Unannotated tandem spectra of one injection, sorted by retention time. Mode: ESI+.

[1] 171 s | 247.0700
191.010:100 247.073:53 83.049:31 229.062:31 173.000:8 129.010:4 95.013:3 155.034:2 109.028:2 147.080:2

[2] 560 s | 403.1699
403.170:100 62.982:15 341.169:13 287.195:12 313.173:7 118.971:6 297.179:5 287.165:1 298.176:1 235.117:1 193.867:1 104.992:1 226.783:1 218.997:1

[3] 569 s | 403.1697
403.169:100 341.169:17 287.195:13 62.982:11 297.178:5 313.172:3 62.985:1 118.971:1 315.189:1 270.125:1 256.136:1 104.992:1

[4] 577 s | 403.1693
403.170:100 284.266:97 283.262:27 341.168:16 62.982:15 287.195:13 297.178:7 118.971:6 313.175:6 104.992:5 57.070:2

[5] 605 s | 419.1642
419.165:100 287.159:59 158.967:24 251.047:23 62.982:20 363.169:17 307.109:11 357.168:9 176.977:5 313.174:4 343.151:4 287.189:3 285.180:3 118.972:3 57.070:3 278.770:2 124.089:2

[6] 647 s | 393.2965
393.302:100 274.217:21 83.086:5 201.997:5 196.094:4 83.917:4

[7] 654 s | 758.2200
299.061:100 91.057:59 167.055:51 359.028:36 149.045:23 239.094:23 73.047:20 225.043:19 355.069:14 344.977:14 281.050:11 429.090:10 221.083:6 285.011:6 114.073:6 415.035:6 89.059:4 503.111:4 370.283:3 133.086:3 260.071:3 190.071:3 342.997:3 227.959:3 94.090:3 195.948:2

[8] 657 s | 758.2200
299.061:100 91.057:66 167.055:58 359.028:31 239.094:30 73.047:29 225.042:25 149.045:23 355.069:13 281.050:13 114.073:12 344.975:12 285.009:10 221.084:10 758.222:8 415.036:8 429.088:7 503.107:5 283.029:5 190.071:4 227.022:4 341.017:3 322.076:3 342.997:2 268.980:2 324.986:2

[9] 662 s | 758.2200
299.061:100 167.055:49 91.057:49 73.047:42 359.028:32 239.094:30 149.045:28 225.043:25 281.050:12 355.069:12 344.976:11 285.009:10 221.084:9 415.036:8 429.087:7 758.222:7 114.073:6 283.030:5 503.108:5 227.022:4 341.017:4 342.997:3 190.071:2 223.063:2 268.978:2 61.011:2 324.987:2 75.026:2

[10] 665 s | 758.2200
299.061:100 91.057:50 167.055:47 73.047:36 359.028:32 239.094:29 149.045:26 225.043:26 355.069:13 281.050:12 344.976:11 285.008:10 415.036:9 221.084:9 758.220:8 429.088:7 114.073:6 503.105:5 283.030:5 227.022:5 341.015:3 190.071:3 342.997:3

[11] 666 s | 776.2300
371.101:100 355.069:94 91.057:90 299.061:89 285.009:57 73.047:54 359.028:50 223.063:40 445.119:37 167.055:35 225.042:25 429.087:22 297.081:20 149.044:16 503.107:14 281.050:11 114.073:9 268.978:8 373.080:8 389.110:7 341.017:7 519.139:7 239.095:6 227.021:5 221.084:4 415.037:2 342.996:2 190.071:2

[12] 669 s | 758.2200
299.061:100 91.057:59 167.055:51 359.028:31 239.094:26 225.042:22 73.047:21 149.045:20 281.050:14 355.069:13 415.035:10 114.073:10 285.008:9 344.976:9 221.084:8 758.219:6 429.087:6 503.106:5 283.030:4 190.071:4 227.021:4 223.062:2

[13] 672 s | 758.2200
299.061:100 91.057:67 167.055:43 225.042:40 239.094:30 359.028:30 149.045:21 73.047:18 281.050:17 355.068:15 344.975:8 114.073:6 415.036:5 221.084:5 429.088:5 296.023:5 737.184:4 165.097:4 558.998:4 649.177:4 248.892:4 104.055:3

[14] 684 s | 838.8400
226.951:100 158.964:70 90.976:39 362.926:18 59.050:3 550.505:3 191.224:3 115.057:2 70.011:2 61.904:2 83.064:2

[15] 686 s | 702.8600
226.951:100 158.964:61 90.976:59 430.914:23 227.201:13 362.928:4 89.059:4 566.890:3 498.902:3 59.050:3 637.174:2 57.070:2 321.000:2

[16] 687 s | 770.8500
226.951:100 158.964:61 90.976:57 362.925:14 430.916:11 498.903:8 226.972:4 566.891:3 239.278:2 188.876:2

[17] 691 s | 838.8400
226.951:100 158.964:63 90.977:47 362.924:14 430.914:8 294.937:3 566.886:3 345.943:2

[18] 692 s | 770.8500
226.951:100 158.964:65 90.976:58 362.925:14 498.903:8 430.916:7 490.266:2 363.798:2

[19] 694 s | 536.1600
299.061:100 167.055:37 536.164:33 91.057:21 149.045:17 281.050:12 519.138:11 344.976:10 239.094:9 503.106:9 73.047:8 415.036:8 359.028:7 283.029:6 225.042:5 223.063:4 221.084:4 114.073:4 322.076:3 190.071:3

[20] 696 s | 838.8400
226.951:100 158.964:60 90.976:49 362.928:14 430.913:4 294.937:3 432.465:2 566.887:2

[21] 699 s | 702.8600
226.951:100 90.976:60 158.964:56 430.913:28 227.200:9 362.927:8 89.060:3 226.929:3 566.883:3 498.903:3

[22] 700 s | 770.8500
226.951:100 158.964:65 90.977:53 362.926:11 498.899:7 430.915:7

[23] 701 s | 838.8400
226.951:100 158.964:55 90.976:47 362.925:15 294.939:7 430.913:6

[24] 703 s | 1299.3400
91.057:100 73.047:25 285.009:23 299.060:22 167.055:13 361.029:12 286.008:10 358.069:9 149.045:9 114.073:8 357.068:8 169.052:8 355.070:8 92.057:8 430.086:7 373.096:7 91.915:7 356.071:7 371.098:7 93.054:7 654.085:6 359.029:6 372.100:6 305.022:6 51.969:5 76.108:5

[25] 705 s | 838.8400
226.951:100 158.964:59 90.977:42 362.927:14 430.914:6 294.939:3 566.888:2

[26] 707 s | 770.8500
226.951:100 158.964:60 90.976:53 498.901:12 430.912:10 362.927:8 226.929:3 294.935:2

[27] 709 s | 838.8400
226.951:100 158.964:64 90.977:50 362.926:16 430.915:6 294.939:6

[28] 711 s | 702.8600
226.951:100 158.964:55 90.976:54 430.913:26 362.925:8 227.200:7 89.060:3 294.939:2

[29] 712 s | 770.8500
226.951:100 158.964:62 90.977:50 362.925:10 430.913:9 498.898:8 294.938:3 566.885:2

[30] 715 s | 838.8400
226.951:100 158.964:67 90.976:49 362.927:13 430.911:7 566.890:6 294.938:2 813.915:2 425.388:2

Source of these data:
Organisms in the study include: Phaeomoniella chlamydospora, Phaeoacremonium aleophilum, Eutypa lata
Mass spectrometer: Q Exactive
Material: fungal culture extract
Project: Fungal Siderophores
Tags: Wine, Fungus, Siderophore
MassIVE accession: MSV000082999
